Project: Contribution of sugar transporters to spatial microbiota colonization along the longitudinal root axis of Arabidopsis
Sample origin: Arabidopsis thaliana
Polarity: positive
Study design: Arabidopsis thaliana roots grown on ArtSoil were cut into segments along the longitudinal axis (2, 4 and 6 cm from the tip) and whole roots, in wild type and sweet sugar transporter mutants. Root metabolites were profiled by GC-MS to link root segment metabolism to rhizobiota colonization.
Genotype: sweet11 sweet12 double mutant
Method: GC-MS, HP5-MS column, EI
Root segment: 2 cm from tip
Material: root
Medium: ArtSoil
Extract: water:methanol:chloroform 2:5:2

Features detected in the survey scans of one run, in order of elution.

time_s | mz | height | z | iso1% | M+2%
1005 | 218.0 | 4.1e3 | - | - | -
1007 | 221.0 | 2.3e3 | - | - | -
1012 | 123.1 | 4.6e3 | - | - | -
1012 | 155.1 | 3.8e3 | - | - | -
1012 | 139.1 | 3.7e3 | - | - | -
1012 | 81.1 | 1.5e4 | - | - | -
1012 | 67.1 | 1.4e4 | - | - | -
1012 | 95.1 | 1.3e4 | - | - | -
1012 | 96.1 | 9.8e3 | - | - | -
1012 | 157.1 | 8.7e3 | 1 | 18 | 27
1012 | 82.1 | 8.6e3 | - | - | -
1012 | 150.1 | 8.5e3 | - | - | -
1012 | 109.1 | 7.9e3 | - | - | -
1012 | 135.1 | 7.2e3 | - | - | -
1012 | 97.1 | 7.1e3 | - | - | -
1012 | 68.1 | 6.5e3 | - | - | -
1012 | 121.1 | 6.4e3 | - | - | -
1012 | 80.0 | 6.3e3 | - | - | -
1012 | 178.1 | 6.3e3 | - | - | -
1012 | 83.1 | 6.1e3 | - | - | -
1012 | 136.1 | 5.6e3 | - | - | -
1012 | 110.1 | 5.5e3 | - | - | -
1012 | 94.0 | 5.2e3 | - | - | -
1012 | 220.2 | 4.9e3 | - | - | -
1012 | 107.1 | 4.7e3 | - | - | -
1012 | 108.0 | 4.3e3 | - | - | -
1012 | 164.1 | 4.1e3 | - | - | -
1012 | 111.1 | 3.7e3 | - | - | -
1012 | 229.1 | 3.5e3 | 1 | 27 | -
1012 | 124.1 | 3.5e3 | - | - | -
1012 | 122.1 | 3.4e3 | - | - | -
1012 | 173.0 | 3.2e3 | - | - | -
1012 | 163.0 | 2.8e3 | - | - | -
1012 | 201.1 | 2.7e3 | - | - | -
1012 | 151.1 | 2.6e3 | - | - | -
1012 | 179.1 | 2.6e3 | - | - | -
1012 | 187.0 | 2.3e3 | - | - | -
1012 | 138.1 | 2.2e3 | - | - | -
1012 | 143.0 | 2.1e3 | - | - | -
1012 | 99.0 | 1.9e3 | - | - | -
1012 | 117.0 | 1.4e4 | 1 | 15 | -
1012 | 262.2 | 1.2e4 | 1 | 21 | -
1012 | 137.0 | 2.5e3 | - | - | -
1012 | 138.0 | 2.4e3 | - | - | -
1013 | 132.0 | 4.2e3 | - | - | -
1013 | 264.2 | 2.6e3 | - | - | -
1013 | 98.0 | 3.2e3 | - | - | -
1013 | 222.2 | 2.4e3 | - | - | -
1014 | 339.3 | 1.2e4 | 1 | 31 | -
1014 | 199.1 | 2.6e3 | - | - | -
1014 | 314.3 | 1.4e4 | 1 | 31 | 9
1015 | 160.1 | 2.4e3 | - | - | -
1015 | 108.1 | 1.1e4 | - | - | -
1015 | 67.0 | 1.1e4 | - | - | -
1015 | 80.1 | 8.8e3 | - | - | -
1015 | 107.1 | 7.6e3 | - | - | -
1015 | 105.0 | 5.9e3 | - | - | -
1015 | 122.1 | 4.9e3 | - | - | -
1015 | 173.1 | 4.2e3 | - | - | -
1015 | 136.1 | 4.2e3 | - | - | -
1015 | 218.1 | 3.3e3 | - | - | -
1015 | 337.2 | 2.7e3 | - | - | -
1015 | 92.0 | 2.3e3 | - | - | -
1015 | 243.1 | 2.2e3 | - | - | -
1015 | 164.0 | 1.9e3 | - | - | -
1015 | 95.1 | 1.5e4 | - | - | -
1015 | 129.0 | 1.4e4 | - | - | -
1015 | 93.1 | 1.2e4 | - | - | -
1015 | 335.2 | 8.9e3 | 1 | 29 | -
1015 | 91.1 | 7.4e3 | - | - | -
1015 | 121.1 | 7.3e3 | - | - | -
1015 | 145.1 | 7.3e3 | - | - | -
1015 | 94.1 | 6.9e3 | - | - | -
1015 | 135.1 | 6.7e3 | - | - | -
1015 | 119.0 | 4.6e3 | - | - | -
1015 | 163.1 | 3.6e3 | - | - | -
1015 | 106.0 | 2.8e3 | - | - | -
1015 | 177.0 | 2.2e3 | - | - | -
1015 | 161.0 | 2.0e3 | - | - | -
1015 | 350.2 | 1.9e3 | 1 | 29 | 15
1015 | 219.0 | 1.9e3 | - | - | -
1015 | 120.0 | 1.9e3 | - | - | -
1015 | 116.0 | 2.6e3 | - | - | -
1015 | 185.0 | 2.4e3 | - | - | -
1016 | 101.0 | 3.5e3 | - | - | -
1016 | 299.0 | 2.7e3 | - | - | -
1016 | 357.1 | 2.4e3 | - | - | -
1016 | 84.0 | 2.8e3 | - | - | -
1016 | 264.2 | 2.2e3 | - | - | -
1016 | 340.2 | 3.7e3 | - | - | -
1018 | 337.2 | 2.1e3 | - | - | -
1018 | 217.1 | 9.9e3 | - | - | -
1018 | 202.1 | 2.1e3 | - | - | -
1018 | 262.1 | 3.8e3 | 1 | 31 | -
1018 | 394.2 | 3.4e3 | - | - | -
1018 | 393.2 | 2.4e3 | - | - | -
1018 | 221.0 | 2.2e3 | - | - | -
1018 | 172.0 | 1.9e3 | - | - | -
1018 | 364.2 | 3.4e3 | - | - | -
1018 | 305.1 | 3.2e3 | - | - | -
